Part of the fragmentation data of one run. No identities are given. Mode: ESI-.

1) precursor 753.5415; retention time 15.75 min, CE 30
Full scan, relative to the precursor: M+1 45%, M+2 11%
| Peak m/z | int |
| :--- | :--- |
| 241.217 | 100 |
| 152.996 | 43 |
| 288.293 | 36 |
| 666.510 | 26 |
| 78.959 | 20 |
| 377.210 | 19 |
| 395.220 | 8 |
| 753.541 | 6 |

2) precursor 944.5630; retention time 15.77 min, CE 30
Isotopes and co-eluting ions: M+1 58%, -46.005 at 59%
| Peak m/z | int |
| :--- | :--- |
| 112.986 | 100 |
| 540.121 | 10 |
| 235.941 | 9 |
| 158.977 | 8 |
| 187.880 | 8 |
| 101.115 | 8 |
| 326.794 | 7 |
| 333.792 | 7 |
| 72.955 | 6 |

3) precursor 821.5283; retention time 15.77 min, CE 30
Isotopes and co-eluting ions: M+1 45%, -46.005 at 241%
| Peak m/z | int |
| :--- | :--- |
| 241.217 | 100 |
| 152.995 | 67 |
| 775.519 | 62 |
| 288.292 | 25 |
| 529.747 | 16 |
| 255.233 | 15 |
| 515.598 | 15 |

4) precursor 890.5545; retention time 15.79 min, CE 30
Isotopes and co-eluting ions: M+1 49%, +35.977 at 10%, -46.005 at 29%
| Peak m/z | int |
| :--- | :--- |
| 255.233 | 100 |
| 152.996 | 34 |
| 593.131 | 11 |
| 391.225 | 10 |
| 371.904 | 10 |
| 180.197 | 9 |
| 118.103 | 8 |
| 78.959 | 8 |
| 60.943 | 7 |
| 68.993 | 7 |

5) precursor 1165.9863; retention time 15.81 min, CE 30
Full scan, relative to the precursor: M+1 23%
| Peak m/z | int |
| :--- | :--- |
| 78.959 | 100 |
| 553.706 | 80 |
| 548.672 | 79 |
| 729.563 | 68 |
| 126.934 | 66 |
| 104.912 | 63 |
| 84.893 | 57 |

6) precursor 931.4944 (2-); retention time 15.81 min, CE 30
| Peak m/z | int |
| :--- | :--- |
| 91.807 | 100 |
| 87.009 | 50 |
| 290.088 | 31 |
| 1710.040 | 27 |
| 552.574 | 27 |
| 898.473 | 25 |
| 691.627 | 24 |
| 920.133 | 23 |
| 140.360 | 22 |
| 625.578 | 22 |
| 723.729 | 21 |
| 316.076 | 21 |
| 160.891 | 20 |
| 105.798 | 20 |
| 78.289 | 20 |
| 192.720 | 20 |
| 89.024 | 19 |
| 67.293 | 19 |

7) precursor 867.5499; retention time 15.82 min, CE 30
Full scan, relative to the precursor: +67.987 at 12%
| Peak m/z | int |
| :--- | :--- |
| 61.988 | 100 |
| 279.235 | 28 |
| 329.247 | 26 |
| 448.040 | 17 |
| 477.372 | 17 |
| 730.482 | 15 |
| 126.986 | 12 |

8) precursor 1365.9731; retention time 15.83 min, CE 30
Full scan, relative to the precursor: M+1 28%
| Peak m/z | int |
| :--- | :--- |
| 1058.788 | 100 |
| 734.754 | 96 |
| 1084.187 | 96 |
| 294.951 | 95 |
| 397.290 | 93 |
| 184.018 | 87 |
| 184.037 | 87 |
| 73.938 | 82 |
| 382.315 | 80 |
| 368.253 | 79 |

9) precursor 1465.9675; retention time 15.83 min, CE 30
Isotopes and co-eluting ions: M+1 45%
| Peak m/z | int |
| :--- | :--- |
| 1303.704 | 100 |
| 76.987 | 92 |
| 312.833 | 75 |
| 99.035 | 71 |
| 263.766 | 68 |
| 263.012 | 67 |
| 101.131 | 65 |
| 101.874 | 63 |
| 110.914 | 62 |

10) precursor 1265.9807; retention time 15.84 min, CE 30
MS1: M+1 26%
| Peak m/z | int |
| :--- | :--- |
| 1106.398 | 100 |
| 890.842 | 97 |
| 1155.942 | 95 |
| 310.024 | 93 |
| 185.232 | 91 |
| 324.656 | 86 |
| 215.876 | 84 |

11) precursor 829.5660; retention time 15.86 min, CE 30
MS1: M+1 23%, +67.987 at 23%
| Peak m/z | int |
| :--- | :--- |
| 829.571 | 100 |
| 241.218 | 91 |
| 289.297 | 84 |
| 288.293 | 74 |
| 279.233 | 70 |
| 241.012 | 62 |
| 242.220 | 29 |
| 303.234 | 28 |
| 78.959 | 25 |
| 280.236 | 16 |
| 152.996 | 16 |
| 405.138 | 16 |
| 774.515 | 15 |
| 619.177 | 14 |
| 556.627 | 13 |
| 58.034 | 12 |
| 73.911 | 12 |

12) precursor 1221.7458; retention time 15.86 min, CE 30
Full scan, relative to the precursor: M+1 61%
| Peak m/z | int |
| :--- | :--- |
| 87.009 | 100 |
| 564.039 | 60 |
| 514.881 | 59 |
| 1146.773 | 59 |
| 339.651 | 48 |

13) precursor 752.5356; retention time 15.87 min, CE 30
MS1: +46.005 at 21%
| Peak m/z | int |
| :--- | :--- |
| 241.217 | 100 |
| 152.996 | 37 |
| 78.959 | 22 |
| 377.209 | 18 |
| 288.291 | 17 |
| 287.287 | 17 |
| 665.501 | 15 |
| 666.505 | 14 |

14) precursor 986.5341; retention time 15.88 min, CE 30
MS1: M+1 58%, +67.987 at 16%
| Peak m/z | int |
| :--- | :--- |
| 112.986 | 100 |
| 767.773 | 8 |
| 106.525 | 6 |
| 101.080 | 6 |
| 87.260 | 5 |
| 89.461 | 5 |
| 63.111 | 5 |
| 65.316 | 5 |
| 107.708 | 5 |

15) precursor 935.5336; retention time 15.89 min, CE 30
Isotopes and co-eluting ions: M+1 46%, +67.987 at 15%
| Peak m/z | int |
| :--- | :--- |
| 61.988 | 100 |
| 129.976 | 51 |
| 128.960 | 31 |
| 249.968 | 11 |
| 397.454 | 10 |
| 304.939 | 9 |
| 283.223 | 9 |
| 248.282 | 8 |
| 67.044 | 7 |

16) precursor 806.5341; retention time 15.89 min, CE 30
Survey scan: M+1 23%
| Peak m/z | int |
| :--- | :--- |
| 91.805 | 100 |
| 91.811 | 84 |
| 299.260 | 76 |
| 806.528 | 54 |
| 113.529 | 45 |
| 99.829 | 44 |
| 97.683 | 43 |
| 80.508 | 41 |
| 269.845 | 38 |
| 138.535 | 37 |
| 149.428 | 37 |
| 67.155 | 34 |
| 73.713 | 34 |

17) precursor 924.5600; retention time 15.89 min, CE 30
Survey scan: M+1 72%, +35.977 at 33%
| Peak m/z | int |
| :--- | :--- |
| 255.234 | 100 |
| 327.235 | 71 |
| 762.500 | 60 |
| 535.637 | 54 |
| 518.659 | 45 |
| 146.945 | 43 |
| 160.065 | 42 |
| 152.995 | 41 |

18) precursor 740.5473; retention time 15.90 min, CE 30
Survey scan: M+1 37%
| Peak m/z | int |
| :--- | :--- |
| 288.292 | 100 |
| 241.217 | 52 |
| 740.547 | 27 |
| 152.996 | 5 |

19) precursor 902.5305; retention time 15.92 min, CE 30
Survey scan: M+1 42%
| Peak m/z | int |
| :--- | :--- |
| 96.970 | 100 |
| 78.959 | 32 |
| 96.960 | 30 |
| 279.232 | 9 |
| 355.267 | 7 |
| 560.125 | 7 |
| 646.354 | 6 |
| 743.847 | 6 |
| 371.456 | 5 |
| 78.963 | 5 |
| 105.039 | 5 |
| 78.077 | 4 |

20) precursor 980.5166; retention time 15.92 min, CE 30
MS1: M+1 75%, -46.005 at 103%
| Peak m/z | int |
| :--- | :--- |
| 174.956 | 100 |
| 146.961 | 65 |
| 546.594 | 6 |
| 759.062 | 5 |
| 332.774 | 5 |
| 692.317 | 5 |
| 700.243 | 5 |
| 236.074 | 4 |

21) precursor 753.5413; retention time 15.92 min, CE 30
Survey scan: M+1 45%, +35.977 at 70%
| Peak m/z | int |
| :--- | :--- |
| 241.217 | 100 |
| 152.996 | 41 |
| 288.293 | 34 |
| 666.510 | 31 |
| 78.959 | 23 |
| 377.209 | 20 |
| 395.220 | 10 |
| 753.539 | 6 |

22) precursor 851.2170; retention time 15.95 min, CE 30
| Peak m/z | int |
| :--- | :--- |
| 255.233 | 100 |
| 327.233 | 52 |
| 283.243 | 26 |
| 791.544 | 25 |
| 790.537 | 25 |
| 256.237 | 21 |
| 328.235 | 13 |
| 168.043 | 10 |
| 480.307 | 10 |
| 78.959 | 9 |
| 224.069 | 9 |
| 284.246 | 7 |
| 59.013 | 6 |

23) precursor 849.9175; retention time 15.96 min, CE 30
| Peak m/z | int |
| :--- | :--- |
| 255.233 | 100 |
| 327.233 | 58 |
| 790.542 | 43 |
| 283.243 | 24 |
| 168.043 | 8 |
| 78.959 | 5 |
| 480.310 | 5 |
| 224.070 | 5 |

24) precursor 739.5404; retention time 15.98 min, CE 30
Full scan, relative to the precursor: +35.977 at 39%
| Peak m/z | int |
| :--- | :--- |
| 288.293 | 100 |
| 287.287 | 94 |
| 241.217 | 90 |
| 739.536 | 26 |
| 152.996 | 8 |

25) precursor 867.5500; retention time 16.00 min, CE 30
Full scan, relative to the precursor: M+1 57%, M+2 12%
| Peak m/z | int |
| :--- | :--- |
| 61.988 | 100 |
| 91.805 | 7 |
| 91.811 | 4 |

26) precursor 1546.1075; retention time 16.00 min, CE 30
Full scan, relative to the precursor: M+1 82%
| Peak m/z | int |
| :--- | :--- |
| 288.293 | 100 |
| 241.217 | 43 |
| 740.542 | 26 |
| 1461.159 | 7 |
| 591.855 | 7 |
| 139.549 | 6 |
| 135.289 | 5 |
| 53.353 | 5 |
| 60.264 | 5 |
| 67.205 | 5 |

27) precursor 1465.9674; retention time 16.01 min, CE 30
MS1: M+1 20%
| Peak m/z | int |
| :--- | :--- |
| 1270.399 | 100 |
| 649.261 | 97 |
| 243.265 | 84 |
| 141.916 | 82 |
| 152.950 | 81 |
| 326.980 | 81 |
| 295.911 | 79 |
| 122.127 | 75 |

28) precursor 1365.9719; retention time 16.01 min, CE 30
| Peak m/z | int |
| :--- | :--- |
| 1212.302 | 100 |
| 672.419 | 87 |
| 463.850 | 84 |
| 585.192 | 77 |

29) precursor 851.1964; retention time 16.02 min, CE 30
| Peak m/z | int |
| :--- | :--- |
| 255.233 | 100 |
| 327.233 | 53 |
| 283.244 | 27 |
| 790.538 | 21 |
| 791.541 | 18 |
| 328.236 | 16 |
| 256.237 | 13 |
| 168.043 | 11 |
| 224.069 | 8 |
| 480.307 | 8 |
| 229.195 | 6 |
| 78.959 | 6 |
| 59.013 | 5 |
| 284.246 | 5 |

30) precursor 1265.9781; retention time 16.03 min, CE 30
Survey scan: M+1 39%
| Peak m/z | int |
| :--- | :--- |
| 759.070 | 100 |
| 752.912 | 94 |
| 180.850 | 88 |
| 252.944 | 88 |
| 95.073 | 84 |
| 110.893 | 71 |
| 56.969 | 58 |

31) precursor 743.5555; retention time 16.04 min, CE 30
| Peak m/z | int |
| :--- | :--- |
| 289.296 | 100 |
| 288.293 | 72 |
| 743.550 | 65 |
| 290.299 | 61 |
| 242.221 | 24 |
| 291.304 | 18 |
| 241.217 | 17 |
| 600.878 | 15 |
| 243.224 | 13 |
| 340.824 | 12 |
| 351.824 | 12 |
| 75.052 | 9 |
| 74.028 | 8 |
| 58.040 | 8 |

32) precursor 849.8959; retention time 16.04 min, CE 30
| Peak m/z | int |
| :--- | :--- |
| 255.233 | 100 |
| 327.233 | 59 |
| 283.243 | 34 |
| 790.541 | 21 |
| 480.307 | 10 |
| 168.043 | 8 |
| 78.959 | 7 |
| 224.069 | 7 |

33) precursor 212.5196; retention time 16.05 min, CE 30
| Peak m/z | int |
| :--- | :--- |
| 192.990 | 100 |
| 176.320 | 67 |
| 106.733 | 64 |
| 62.880 | 63 |
| 68.988 | 54 |
| 75.068 | 53 |
| 52.865 | 50 |
| 71.270 | 50 |
| 59.817 | 45 |

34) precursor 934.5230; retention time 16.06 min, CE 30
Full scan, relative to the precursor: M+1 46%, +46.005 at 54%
| Peak m/z | int |
| :--- | :--- |
| 128.959 | 100 |
| 128.035 | 87 |
| 255.234 | 31 |
| 792.145 | 22 |
| 765.307 | 21 |
| 327.228 | 21 |
| 638.915 | 21 |
| 508.080 | 21 |
| 487.162 | 21 |
| 482.343 | 19 |
| 116.085 | 18 |
| 50.059 | 17 |
| 53.002 | 15 |

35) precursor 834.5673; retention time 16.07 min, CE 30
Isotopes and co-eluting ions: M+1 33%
| Peak m/z | int |
| :--- | :--- |
| 303.234 | 100 |
| 283.264 | 26 |
| 152.995 | 26 |
| 281.250 | 21 |
| 78.959 | 20 |
| 494.179 | 18 |
| 64.096 | 18 |
| 535.055 | 17 |

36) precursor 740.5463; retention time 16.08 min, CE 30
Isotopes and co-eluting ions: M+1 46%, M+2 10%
| Peak m/z | int |
| :--- | :--- |
| 288.293 | 100 |
| 241.217 | 36 |
| 740.547 | 27 |
| 152.996 | 8 |

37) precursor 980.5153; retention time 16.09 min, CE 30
| Peak m/z | int |
| :--- | :--- |
| 174.956 | 100 |
| 146.961 | 74 |
| 949.780 | 6 |
| 171.022 | 6 |
| 166.075 | 5 |
| 117.984 | 5 |
| 109.137 | 5 |

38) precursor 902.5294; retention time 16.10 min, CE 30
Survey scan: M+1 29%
| Peak m/z | int |
| :--- | :--- |
| 96.970 | 100 |
| 78.959 | 35 |
| 96.960 | 31 |
| 303.234 | 15 |
| 331.262 | 13 |
| 638.652 | 8 |
| 585.155 | 7 |
| 77.968 | 5 |
| 53.047 | 5 |

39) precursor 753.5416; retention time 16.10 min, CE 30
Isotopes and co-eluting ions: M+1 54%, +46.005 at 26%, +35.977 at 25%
| Peak m/z | int |
| :--- | :--- |
| 241.217 | 100 |
| 152.996 | 46 |
| 288.293 | 44 |
| 666.508 | 26 |
| 78.959 | 22 |
| 377.209 | 20 |
| 96.970 | 4 |
| 545.056 | 4 |

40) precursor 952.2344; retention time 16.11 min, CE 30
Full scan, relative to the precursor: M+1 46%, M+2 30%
| Peak m/z | int |
| :--- | :--- |
| 91.022 | 100 |
| 223.028 | 87 |
| 165.041 | 82 |
| 262.119 | 18 |
| 314.231 | 17 |
| 167.174 | 17 |
| 397.161 | 16 |
| 334.325 | 16 |
| 378.439 | 15 |

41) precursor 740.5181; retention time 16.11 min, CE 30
| Peak m/z | int |
| :--- | :--- |
| 288.293 | 100 |
| 241.217 | 37 |
| 152.996 | 8 |

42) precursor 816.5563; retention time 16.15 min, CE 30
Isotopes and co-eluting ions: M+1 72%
| Peak m/z | int |
| :--- | :--- |
| 281.247 | 100 |
| 279.233 | 39 |
| 325.980 | 36 |
| 78.959 | 35 |
| 280.234 | 29 |
| 119.904 | 27 |
| 386.965 | 27 |
| 77.104 | 26 |
| 168.044 | 24 |
| 60.041 | 18 |

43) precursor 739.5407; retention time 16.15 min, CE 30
| Peak m/z | int |
| :--- | :--- |
| 279.233 | 100 |
| 280.236 | 68 |
| 287.286 | 23 |
| 288.293 | 20 |
| 241.217 | 17 |
| 140.012 | 5 |

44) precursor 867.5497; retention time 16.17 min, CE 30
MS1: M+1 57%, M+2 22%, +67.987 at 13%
| Peak m/z | int |
| :--- | :--- |
| 61.988 | 100 |
| 281.249 | 7 |

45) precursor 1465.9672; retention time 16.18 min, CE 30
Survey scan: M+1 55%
| Peak m/z | int |
| :--- | :--- |
| 1414.977 | 100 |
| 573.267 | 90 |
| 821.081 | 86 |
| 1203.873 | 86 |
| 1201.492 | 85 |
| 852.551 | 79 |
| 197.186 | 78 |

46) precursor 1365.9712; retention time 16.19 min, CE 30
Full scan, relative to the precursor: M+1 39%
| Peak m/z | int |
| :--- | :--- |
| 143.950 | 100 |
| 516.814 | 98 |
| 257.104 | 89 |
| 228.217 | 86 |

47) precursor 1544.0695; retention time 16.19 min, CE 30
| Peak m/z | int |
| :--- | :--- |
| 279.233 | 100 |
| 91.808 | 20 |
| 738.501 | 10 |
| 312.888 | 6 |
| 213.627 | 5 |
| 813.570 | 5 |
| 668.748 | 5 |
| 274.702 | 5 |
| 762.322 | 5 |
| 121.441 | 5 |
| 213.043 | 5 |
| 133.741 | 4 |
| 143.948 | 4 |

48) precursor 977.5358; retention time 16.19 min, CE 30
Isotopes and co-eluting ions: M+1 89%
| Peak m/z | int |
| :--- | :--- |
| 283.264 | 100 |
| 241.012 | 66 |
| 909.549 | 41 |
| 409.745 | 25 |
| 327.234 | 20 |
| 665.511 | 19 |
| 348.931 | 18 |

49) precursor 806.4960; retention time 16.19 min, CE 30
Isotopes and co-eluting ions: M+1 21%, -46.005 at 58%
| Peak m/z | int |
| :--- | :--- |
| 279.233 | 100 |
| 738.506 | 8 |
| 445.466 | 5 |
| 696.271 | 5 |
| 331.758 | 5 |
| 154.194 | 5 |
| 347.188 | 4 |

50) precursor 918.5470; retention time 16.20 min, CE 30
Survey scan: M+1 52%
| Peak m/z | int |
| :--- | :--- |
| 112.986 | 100 |

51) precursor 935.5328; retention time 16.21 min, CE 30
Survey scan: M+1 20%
| Peak m/z | int |
| :--- | :--- |
| 61.988 | 100 |
| 129.976 | 28 |
| 128.960 | 18 |
| 357.884 | 14 |
| 587.631 | 13 |
| 357.285 | 12 |
| 82.923 | 11 |
| 70.053 | 11 |

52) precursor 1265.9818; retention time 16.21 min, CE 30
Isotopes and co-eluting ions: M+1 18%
| Peak m/z | int |
| :--- | :--- |
| 302.876 | 100 |
| 378.929 | 91 |
| 667.424 | 88 |
| 914.046 | 84 |
| 59.084 | 57 |

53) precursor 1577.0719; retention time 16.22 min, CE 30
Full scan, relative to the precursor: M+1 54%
| Peak m/z | int |
| :--- | :--- |
| 91.807 | 100 |
| 327.231 | 29 |
| 1199.086 | 23 |
| 117.794 | 22 |
| 1067.066 | 22 |
| 198.559 | 21 |
| 1012.151 | 21 |
| 283.241 | 20 |
| 165.286 | 19 |
| 95.823 | 19 |
| 959.746 | 18 |
| 199.795 | 18 |
| 109.487 | 18 |
| 91.863 | 17 |
| 86.134 | 17 |
| 50.521 | 16 |
| 51.847 | 15 |
| 59.320 | 15 |

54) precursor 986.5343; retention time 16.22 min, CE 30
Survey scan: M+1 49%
| Peak m/z | int |
| :--- | :--- |
| 112.985 | 100 |
| 541.244 | 14 |
| 180.974 | 14 |
| 623.584 | 12 |
| 224.233 | 11 |
| 419.196 | 11 |
| 68.031 | 11 |
| 197.188 | 11 |
| 522.094 | 11 |
| 254.812 | 11 |
| 211.108 | 10 |
| 87.975 | 10 |
| 249.823 | 10 |
| 59.912 | 10 |

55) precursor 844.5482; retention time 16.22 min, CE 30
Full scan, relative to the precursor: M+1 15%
| Peak m/z | int |
| :--- | :--- |
| 283.265 | 100 |
| 844.543 | 39 |
| 419.255 | 24 |
| 244.943 | 21 |
| 521.245 | 20 |
| 572.633 | 20 |
| 330.171 | 20 |

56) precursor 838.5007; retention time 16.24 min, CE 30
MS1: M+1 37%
| Peak m/z | int |
| :--- | :--- |
| 327.233 | 100 |
| 283.243 | 51 |
| 770.502 | 42 |
| 331.265 | 42 |
| 460.287 | 24 |
| 78.959 | 12 |
| 442.271 | 10 |
| 135.118 | 10 |
| 510.000 | 10 |
| 140.012 | 10 |
| 495.662 | 10 |

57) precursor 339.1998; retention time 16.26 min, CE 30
| Peak m/z | int |
| :--- | :--- |
| 339.200 | 100 |
| 183.011 | 5 |
| 283.177 | 4 |
| 144.080 | 4 |
| 217.156 | 3 |
| 138.928 | 3 |
| 157.807 | 3 |
| 67.942 | 3 |

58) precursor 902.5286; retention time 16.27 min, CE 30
| Peak m/z | int |
| :--- | :--- |
| 96.969 | 100 |
| 96.960 | 43 |
| 78.959 | 24 |
| 303.232 | 21 |
| 619.450 | 14 |
| 434.911 | 13 |
| 307.265 | 13 |
| 396.375 | 11 |
| 175.095 | 11 |
| 61.974 | 9 |
| 76.965 | 9 |
| 76.018 | 9 |

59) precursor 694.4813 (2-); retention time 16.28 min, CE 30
| Peak m/z | int |
| :--- | :--- |
| 303.234 | 100 |
| 694.476 | 32 |
| 481.906 | 15 |
| 408.252 | 13 |
| 259.245 | 11 |
| 569.961 | 10 |
| 497.906 | 10 |
| 347.497 | 8 |
| 132.209 | 8 |
| 522.431 | 8 |
| 833.175 | 7 |
| 165.485 | 7 |
| 148.103 | 7 |
| 92.287 | 7 |
| 131.396 | 7 |
| 91.713 | 6 |
| 59.187 | 6 |
| 134.843 | 6 |

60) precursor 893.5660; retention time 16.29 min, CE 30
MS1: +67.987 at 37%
| Peak m/z | int |
| :--- | :--- |
| 61.988 | 100 |
| 623.382 | 10 |
| 630.450 | 9 |
| 657.094 | 8 |
| 757.217 | 7 |
| 102.137 | 6 |
| 59.905 | 6 |

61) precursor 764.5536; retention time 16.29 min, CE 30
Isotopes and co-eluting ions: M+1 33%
| Peak m/z | int |
| :--- | :--- |
| 61.988 | 100 |
| 687.541 | 21 |
| 303.233 | 9 |
| 78.959 | 6 |
| 168.043 | 6 |
| 304.236 | 5 |
| 351.728 | 5 |
| 460.115 | 4 |
| 329.850 | 4 |
| 235.816 | 4 |

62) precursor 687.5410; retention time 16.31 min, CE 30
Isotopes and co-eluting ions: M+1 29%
| Peak m/z | int |
| :--- | :--- |
| 78.959 | 100 |
| 687.546 | 81 |
| 168.043 | 78 |
| 622.456 | 7 |
| 85.899 | 6 |
| 116.017 | 6 |

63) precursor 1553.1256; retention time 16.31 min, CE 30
| Peak m/z | int |
| :--- | :--- |
| 687.543 | 100 |
| 168.043 | 90 |
| 688.544 | 63 |
| 78.959 | 58 |
| 91.807 | 42 |
| 895.881 | 14 |
| 1407.922 | 14 |
| 1340.427 | 13 |
| 1344.813 | 13 |
| 891.505 | 13 |
| 62.615 | 10 |
| 77.768 | 9 |
| 93.262 | 9 |
| 58.488 | 9 |
| 62.381 | 8 |

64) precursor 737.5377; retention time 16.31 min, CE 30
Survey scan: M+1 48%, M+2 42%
| Peak m/z | int |
| :--- | :--- |
| 279.233 | 100 |
| 687.545 | 87 |
| 168.043 | 62 |
| 78.959 | 59 |
| 638.654 | 4 |
| 149.836 | 4 |

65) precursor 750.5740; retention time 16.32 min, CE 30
| Peak m/z | int |
| :--- | :--- |
| 227.202 | 100 |
| 255.233 | 81 |
| 690.504 | 27 |
| 168.043 | 12 |
| 78.959 | 9 |

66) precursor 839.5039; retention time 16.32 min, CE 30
| Peak m/z | int |
| :--- | :--- |
| 327.233 | 100 |
| 331.264 | 100 |
| 771.516 | 37 |
| 255.235 | 34 |
| 283.243 | 33 |
| 78.959 | 29 |
| 422.297 | 27 |
| 332.270 | 27 |
| 639.395 | 24 |
| 217.955 | 24 |
| 676.723 | 24 |

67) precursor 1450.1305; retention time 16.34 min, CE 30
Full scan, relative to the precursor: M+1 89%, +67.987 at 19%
| Peak m/z | int |
| :--- | :--- |
| 687.544 | 100 |
| 168.043 | 63 |
| 78.959 | 29 |
| 688.544 | 6 |
| 893.561 | 4 |

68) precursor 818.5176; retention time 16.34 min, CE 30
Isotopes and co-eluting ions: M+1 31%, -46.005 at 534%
| Peak m/z | int |
| :--- | :--- |
| 112.986 | 100 |
| 274.147 | 7 |
| 203.892 | 7 |
| 61.033 | 6 |
| 66.931 | 6 |
| 51.018 | 6 |
| 51.986 | 5 |

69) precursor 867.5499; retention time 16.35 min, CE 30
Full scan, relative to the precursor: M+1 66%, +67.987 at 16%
| Peak m/z | int |
| :--- | :--- |
| 61.988 | 100 |
| 96.969 | 6 |
| 578.898 | 4 |
| 554.688 | 4 |
| 74.888 | 4 |

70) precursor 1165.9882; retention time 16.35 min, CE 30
| Peak m/z | int |
| :--- | :--- |
| 91.810 | 100 |
| 91.804 | 42 |
| 540.413 | 27 |
| 202.300 | 25 |
| 154.372 | 25 |
| 112.789 | 22 |
| 140.246 | 22 |
| 125.138 | 22 |
| 123.337 | 21 |
| 158.538 | 20 |
| 57.053 | 19 |
| 60.179 | 17 |

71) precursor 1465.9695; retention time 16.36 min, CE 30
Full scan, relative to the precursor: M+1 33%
| Peak m/z | int |
| :--- | :--- |
| 865.833 | 100 |
| 802.375 | 92 |
| 406.872 | 88 |
| 75.077 | 80 |
| 53.938 | 74 |
| 58.020 | 62 |

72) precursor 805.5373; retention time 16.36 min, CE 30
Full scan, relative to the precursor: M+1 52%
| Peak m/z | int |
| :--- | :--- |
| 102.957 | 100 |
| 327.233 | 93 |
| 745.481 | 62 |
| 557.742 | 20 |
| 564.698 | 18 |
| 85.909 | 16 |
| 59.014 | 14 |
| 53.921 | 13 |

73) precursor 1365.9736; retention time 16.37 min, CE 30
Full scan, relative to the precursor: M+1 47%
| Peak m/z | int |
| :--- | :--- |
| 965.152 | 100 |
| 1223.800 | 89 |
| 930.671 | 77 |
| 656.149 | 70 |
| 624.674 | 63 |
| 228.767 | 62 |
| 55.978 | 53 |
| 104.928 | 50 |

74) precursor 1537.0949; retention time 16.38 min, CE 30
| Peak m/z | int |
| :--- | :--- |
| 283.264 | 100 |
| 152.996 | 53 |
| 284.267 | 29 |
| 78.959 | 20 |
| 419.254 | 19 |
| 747.498 | 9 |
| 91.810 | 9 |
| 834.517 | 7 |
| 835.526 | 7 |
| 748.490 | 6 |
| 91.805 | 6 |
| 1476.467 | 5 |
| 994.584 | 5 |
| 96.970 | 5 |
| 710.191 | 4 |
| 126.230 | 4 |
| 197.174 | 4 |

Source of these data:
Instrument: Thermo Q Exactive Orbitrap
Run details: run type: pooled QC; method: negative mode; treatment: High Fat Diet; chromatography: Reversed phase; Imtakt Cadenza CD-C18 (150 x 2.1mm, 3um); genotype: WT; sample source: Heart
Study: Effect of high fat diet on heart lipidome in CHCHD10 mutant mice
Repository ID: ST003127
